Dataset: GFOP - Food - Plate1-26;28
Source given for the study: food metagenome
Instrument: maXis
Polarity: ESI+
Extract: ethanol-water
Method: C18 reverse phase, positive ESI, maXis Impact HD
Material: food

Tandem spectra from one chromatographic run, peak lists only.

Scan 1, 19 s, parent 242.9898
241.154(100)
113.035(14)
196.096(12)
128.107(5)
84.082(4)
152.071(2)
164.072(2)

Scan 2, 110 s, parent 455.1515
455.153(100)
453.137(30)
163.041(6)
348.050(5)

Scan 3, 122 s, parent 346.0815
147.044(100)
165.055(24)
185.041(21)
257.034(10)
148.043(9)
119.049(9)
219.014(7)
166.055(6)
239.019(6)
237.026(6)
187.037(5)
221.014(5)

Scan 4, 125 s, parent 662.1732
145.060(100)
660.172(25)
264.031(20)
211.069(16)
585.140(16)
199.072(14)
195.010(11)
393.075(10)
274.100(10)
468.107(5)
297.052(5)
236.035(5)
662.167(5)
146.060(5)
265.035(5)
194.026(5)
531.134(4)
256.095(4)

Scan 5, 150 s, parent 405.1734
405.173(100)
403.156(17)
259.114(6)
311.105(4)
202.111(3)

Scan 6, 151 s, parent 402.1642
293.089(100)
202.106(46)
145.046(40)
259.110(28)
85.031(27)

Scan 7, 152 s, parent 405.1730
405.173(100)
403.157(11)
259.114(7)
293.094(4)

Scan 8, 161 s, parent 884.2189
594.138(100)
465.095(77)
339.064(51)
519.106(37)
319.029(23)
884.216(22)
447.085(22)
595.143(20)
321.055(18)
130.049(16)
345.048(15)
468.109(15)
236.039(14)
322.042(14)
576.129(14)
448.074(14)
466.097(12)
596.139(12)

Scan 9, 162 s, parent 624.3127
622.029(100)
540.006(10)
477.990(4)
558.017(3)
393.971(2)
475.993(2)

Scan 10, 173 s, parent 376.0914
177.054(100)
145.029(36)
178.058(16)
219.016(14)
185.043(14)
287.043(12)
195.066(12)
237.028(11)
201.008(9)
251.021(6)
149.060(6)
117.036(5)
165.053(5)
217.044(4)
146.031(4)
98.976(4)
269.032(4)
177.008(4)

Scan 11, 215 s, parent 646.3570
184.073(100)
646.358(39)
484.301(31)
104.107(20)
485.307(11)
185.077(6)
605.316(6)
466.294(4)
129.102(2)

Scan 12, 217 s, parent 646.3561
184.073(100)
646.357(46)
484.302(41)
104.107(19)
485.307(9)
185.075(6)
466.291(4)
86.097(3)
370.119(2)
644.338(2)

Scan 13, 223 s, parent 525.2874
184.073(100)
219.101(14)
104.107(12)
525.288(9)
185.079(5)
125.001(4)
289.053(4)
86.098(3)
161.135(3)
147.116(3)
221.154(3)
220.104(2)

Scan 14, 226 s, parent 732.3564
184.073(100)
732.357(63)
104.108(23)
484.303(21)
688.364(6)
185.078(6)
646.349(5)
466.299(5)
485.305(5)
125.000(4)
714.351(4)
730.337(3)
572.364(3)
689.363(2)
229.195(2)

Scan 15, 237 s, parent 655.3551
335.262(100)
361.166(79)
337.271(77)
495.148(74)
135.115(73)
353.267(69)
317.247(67)
213.150(59)
133.088(56)
247.092(56)
159.116(51)
371.275(47)
147.114(46)
121.099(44)
137.060(44)
336.264(41)
189.162(37)
173.135(36)

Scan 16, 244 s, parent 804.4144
184.074(100)
804.415(77)
104.108(22)
556.354(18)
802.398(18)
185.076(9)
760.426(9)
557.359(8)
86.096(4)
355.285(4)

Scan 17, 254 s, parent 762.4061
184.073(100)
762.403(57)
295.263(26)
104.107(22)
514.352(16)
313.274(11)
331.281(9)
259.243(9)
760.392(8)
718.409(7)
349.296(6)
277.253(6)
296.268(5)
185.075(4)
135.116(4)
124.998(4)
332.287(4)
163.148(3)

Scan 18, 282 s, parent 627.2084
624.035(100)
179.049(22)
625.036(16)
308.086(12)
542.006(11)
621.241(8)
623.036(8)
622.235(8)
623.255(7)
560.029(7)
233.060(6)
130.048(6)
589.214(5)
478.005(5)
309.095(5)
543.013(4)
625.283(4)

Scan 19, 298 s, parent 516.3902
516.391(100)
414.358(22)
415.354(7)
456.373(5)
102.097(4)

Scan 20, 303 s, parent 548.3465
136.062(100)
390.212(20)
430.245(15)
530.336(15)
121.064(8)
137.064(8)
512.328(7)
258.169(7)
391.221(6)
431.248(5)
209.191(5)

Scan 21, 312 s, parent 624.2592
622.029(100)
540.006(11)
477.989(4)
558.016(4)
393.970(2)
475.993(2)

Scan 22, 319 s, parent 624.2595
622.029(100)
540.006(12)
549.227(8)
339.064(6)
495.216(5)
558.016(4)
477.990(4)
317.121(4)
195.011(4)
145.060(3)
130.050(3)
236.039(3)
475.992(3)
249.057(3)
289.126(3)
550.231(2)
393.970(2)
392.190(2)

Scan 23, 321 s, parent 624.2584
622.029(100)
540.006(11)
477.989(4)
558.016(4)
475.994(2)
393.970(2)
455.988(2)

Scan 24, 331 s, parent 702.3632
179.048(100)
162.021(46)
308.092(36)
609.316(31)
233.057(28)
684.349(28)
299.236(22)
555.309(21)
537.305(18)
685.352(16)
217.196(14)
434.268(13)
317.248(12)
610.324(11)
538.307(10)
281.225(9)
103.039(8)
181.042(8)

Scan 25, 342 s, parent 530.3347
136.062(100)
354.278(44)
512.322(30)
121.064(14)
514.353(13)
355.282(11)
513.329(10)
494.311(7)
137.063(7)
515.362(4)
452.306(4)
103.040(4)
81.071(3)
243.160(3)
95.086(3)
217.197(3)
121.102(3)
110.073(3)

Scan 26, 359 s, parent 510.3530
510.357(100)
464.346(25)
156.075(20)
110.072(16)
408.320(15)
409.335(10)
465.350(9)
362.320(7)
364.336(7)
136.062(6)
157.088(5)

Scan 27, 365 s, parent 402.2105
136.062(100)
84.046(15)
130.051(11)
177.033(10)
238.256(10)
284.261(6)
281.262(5)
85.040(5)

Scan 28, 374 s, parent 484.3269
324.253(100)
328.262(43)
325.256(23)
121.065(17)
136.063(14)
278.248(9)
327.265(8)
208.207(5)
268.228(4)
95.087(4)
329.268(4)
121.101(4)
326.258(3)
282.243(3)
310.238(3)
321.289(3)
177.032(2)
135.117(2)

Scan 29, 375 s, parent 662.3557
179.049(100)
293.248(76)
275.236(64)
162.023(49)
585.318(26)
233.059(25)
513.300(21)
308.090(20)
294.252(20)
660.353(18)
276.239(16)
225.166(15)
411.267(14)
531.311(11)
333.226(11)
410.272(11)
113.061(10)
223.205(9)

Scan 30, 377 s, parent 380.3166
380.317(100)
104.072(59)
280.261(18)
86.061(12)
322.275(7)
362.304(4)
281.267(4)
105.075(3)
146.079(3)
294.275(2)
320.290(2)
100.076(1)
87.064(1)
135.117(1)

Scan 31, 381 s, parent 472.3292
136.062(100)
472.329(44)
412.307(14)
356.295(13)
121.065(9)
137.064(7)
413.311(5)
309.262(3)
357.298(2)

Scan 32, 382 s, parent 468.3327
136.062(100)
308.259(69)
412.308(16)
309.262(13)
262.253(12)
263.256(2)

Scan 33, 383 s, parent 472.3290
136.062(100)
472.329(45)
412.308(14)
137.064(6)
356.296(5)
413.311(4)
121.065(3)
454.320(2)

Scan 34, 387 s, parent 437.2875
435.272(100)
336.291(52)
437.287(40)
375.250(24)
280.265(22)
290.284(21)
337.294(13)
278.246(8)
376.255(7)
291.285(6)
335.255(5)
377.273(4)
333.244(4)
296.163(4)
136.064(3)
422.329(3)
109.101(3)
319.194(3)

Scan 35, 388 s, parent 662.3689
277.253(100)
278.256(23)
179.048(18)
295.262(16)
162.022(13)
308.090(7)
587.339(6)
227.182(6)
233.059(5)
95.050(4)
662.370(3)
296.266(3)
113.059(3)
515.313(3)
455.294(3)

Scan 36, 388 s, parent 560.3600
400.285(100)
401.289(28)
354.281(18)
165.054(11)
136.075(8)
236.236(7)
355.278(6)
162.020(6)
402.293(4)
123.045(4)
116.017(4)
405.350(3)
121.066(3)
147.042(3)
179.042(3)
423.315(3)

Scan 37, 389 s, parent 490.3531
330.279(100)
121.065(38)
331.282(26)
210.221(17)
490.354(10)
122.069(4)
136.063(3)
211.224(3)
334.273(3)
332.286(2)

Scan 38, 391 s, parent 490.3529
330.279(100)
121.065(39)
331.283(29)
334.275(27)
210.222(20)
490.354(10)
136.061(4)
122.068(3)
211.224(3)

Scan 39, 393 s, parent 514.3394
136.062(100)
514.340(29)
137.063(7)

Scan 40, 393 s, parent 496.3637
336.290(100)
290.284(39)
337.293(29)
334.276(15)
291.288(9)
301.253(4)
338.295(4)
160.076(3)
95.086(3)
113.060(3)
335.279(3)
135.116(3)
136.062(2)
121.067(2)
348.291(2)
122.027(2)
121.100(2)

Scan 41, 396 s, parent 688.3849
303.269(100)
179.049(90)
162.022(39)
613.352(34)
308.091(30)
321.280(28)
304.272(25)
233.060(24)
541.329(18)
688.386(16)
614.354(14)
439.296(11)
253.198(10)
542.333(8)
113.060(8)
559.341(8)
361.257(8)
322.282(7)

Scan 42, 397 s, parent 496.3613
336.290(100)
290.285(33)
337.294(22)
291.288(7)
136.062(6)
418.295(4)
338.298(3)
394.298(3)
135.117(2)

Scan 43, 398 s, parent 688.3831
303.268(100)
179.049(60)
162.022(28)
304.271(26)
233.058(22)
308.091(17)
613.350(14)
321.281(12)
541.332(10)
285.262(9)
113.060(8)
688.384(8)
207.176(7)
253.200(6)
439.293(6)
245.059(6)
542.331(6)
614.357(5)

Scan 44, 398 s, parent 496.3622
336.290(100)
136.062(39)
290.285(33)
337.296(27)
478.317(24)
418.297(20)
436.304(12)
291.289(12)
435.276(9)
394.299(9)
419.299(9)
121.065(8)
334.273(6)
184.069(6)
437.305(5)
135.114(5)
121.100(5)
479.320(5)

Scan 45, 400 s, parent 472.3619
312.288(100)
310.274(73)
266.284(60)
470.311(51)
136.062(48)
264.269(21)
121.065(19)
313.293(19)
311.278(18)
236.112(12)
410.317(10)
267.290(9)
456.343(9)
358.308(8)
408.300(5)
454.311(5)
237.114(4)
457.352(4)

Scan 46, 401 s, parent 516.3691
356.295(100)
121.065(38)
357.298(29)
236.237(11)
516.369(10)
358.302(3)
122.068(3)

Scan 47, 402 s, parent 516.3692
356.295(100)
121.065(40)
357.299(29)
236.237(10)
516.369(10)
122.068(4)
358.302(3)

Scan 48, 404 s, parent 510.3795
350.305(100)
351.309(31)
304.300(30)
305.303(7)
136.062(4)
352.312(3)
337.273(2)
86.097(2)
356.292(2)

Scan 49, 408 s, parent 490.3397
332.295(100)
121.065(32)
333.299(17)
136.062(17)
212.238(17)
490.340(4)
122.069(2)
213.241(2)

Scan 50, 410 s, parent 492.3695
332.295(100)
121.065(35)
333.299(25)
212.238(18)
492.369(9)
122.069(4)
334.302(3)
213.240(3)
136.062(2)

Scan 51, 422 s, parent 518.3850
358.311(100)
121.065(35)
359.314(29)
184.073(14)
518.385(12)
238.253(12)
136.063(4)
360.318(3)
122.069(2)

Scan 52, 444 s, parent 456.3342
456.334(100)
136.062(80)
137.064(5)

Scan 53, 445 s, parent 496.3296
136.062(100)
496.329(34)
121.065(24)
222.113(11)
436.307(10)
137.064(7)
437.312(3)
378.300(3)
180.104(2)

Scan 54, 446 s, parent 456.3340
456.334(100)
136.062(98)
137.064(6)

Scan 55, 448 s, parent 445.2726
155.010(100)
183.042(61)
98.985(36)
326.282(17)
121.064(16)
222.075(8)
136.069(5)
264.271(4)
442.382(4)

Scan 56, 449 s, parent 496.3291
136.062(100)
496.328(39)
137.064(6)

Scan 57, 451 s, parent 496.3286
136.062(100)
496.328(27)
137.065(7)
121.040(2)
475.315(2)

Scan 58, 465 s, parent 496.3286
496.328(100)
136.062(66)
137.064(5)
95.050(4)
81.035(2)
95.086(2)
436.309(2)
301.253(2)
81.072(2)
107.050(2)
121.102(1)
109.102(1)

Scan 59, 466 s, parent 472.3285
136.062(100)
472.329(67)
277.254(6)
137.063(5)

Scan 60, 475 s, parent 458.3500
458.349(100)
136.061(78)
401.266(52)
137.063(8)
399.252(7)
402.272(6)
121.065(5)
122.068(2)
95.084(2)
133.104(2)

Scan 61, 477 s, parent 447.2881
155.011(100)
183.041(48)
98.984(30)
184.047(5)
388.288(5)
156.014(3)
121.065(2)
121.102(2)
127.015(2)
95.086(2)

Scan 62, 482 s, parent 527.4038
198.127(100)
358.263(76)
358.764(39)
189.122(38)
377.237(13)
359.268(10)
98.976(6)
207.133(6)
199.129(4)
177.121(3)
339.290(3)
378.240(3)
335.226(3)
116.986(3)
321.278(2)
360.260(2)
168.118(2)
200.124(2)

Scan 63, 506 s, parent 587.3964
218.124(100)
209.120(69)
398.258(69)
375.220(31)
398.760(29)
113.061(19)
417.233(16)
399.260(16)
357.209(13)
399.225(11)
227.129(10)
197.118(10)
188.114(8)
376.224(7)
333.211(7)
361.204(5)
98.977(4)
319.261(4)

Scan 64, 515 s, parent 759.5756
403.283(100)
379.283(31)
404.286(26)
380.286(7)
405.289(4)

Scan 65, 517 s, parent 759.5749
403.282(100)
303.269(47)
404.285(22)
400.272(20)
377.267(16)
184.073(15)
400.776(14)
321.277(10)
304.273(8)
379.283(7)
285.259(6)
210.128(5)
378.266(3)
405.285(3)
133.099(3)
219.129(3)
135.117(3)
123.082(2)

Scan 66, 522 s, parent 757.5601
377.267(100)
403.282(66)
378.270(36)
404.286(16)
399.250(13)
400.254(12)
379.273(6)
405.293(5)
401.262(4)
125.021(2)

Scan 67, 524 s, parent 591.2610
591.261(100)
589.245(9)
531.239(8)
532.245(7)
533.252(5)
487.249(3)
488.254(1)
534.256(1)
473.234(1)
474.239(1)
529.222(1)
530.231(1)
485.235(1)
518.231(1)

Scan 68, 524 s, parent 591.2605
591.261(100)
533.255(23)
589.245(12)
532.245(9)
531.239(9)
534.259(7)
487.249(5)
505.223(3)
460.226(2)
461.232(2)
473.233(2)
565.280(2)
529.222(2)
488.254(1)
564.238(1)
447.218(1)
492.251(1)
459.218(1)

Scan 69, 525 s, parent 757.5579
377.267(100)
403.282(53)
405.297(24)
378.270(20)
404.286(12)
406.301(5)
401.265(4)
379.274(3)
184.073(3)
125.021(2)

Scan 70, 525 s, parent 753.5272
377.267(100)
403.281(93)
404.284(18)
401.266(17)
378.272(15)
405.295(10)
399.256(7)
375.252(6)
184.073(4)
402.271(4)
125.022(3)
750.547(3)
400.255(3)

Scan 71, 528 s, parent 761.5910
403.282(100)
404.286(30)
381.297(16)
405.290(5)
377.267(4)
382.301(4)
378.270(3)

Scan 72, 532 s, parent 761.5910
403.282(100)
404.286(26)
381.298(10)
401.266(4)
405.289(4)
382.301(3)

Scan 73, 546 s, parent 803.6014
405.298(100)
421.293(95)
422.296(25)
406.301(25)
361.271(21)
125.021(12)
419.277(11)
403.282(5)
423.299(5)
362.276(4)
407.304(3)
401.266(3)
420.281(3)
184.074(2)
402.271(2)

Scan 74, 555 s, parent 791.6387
407.313(100)
405.298(59)
408.317(27)
406.301(21)
403.282(6)
404.286(6)
789.513(5)
409.321(3)
393.297(2)
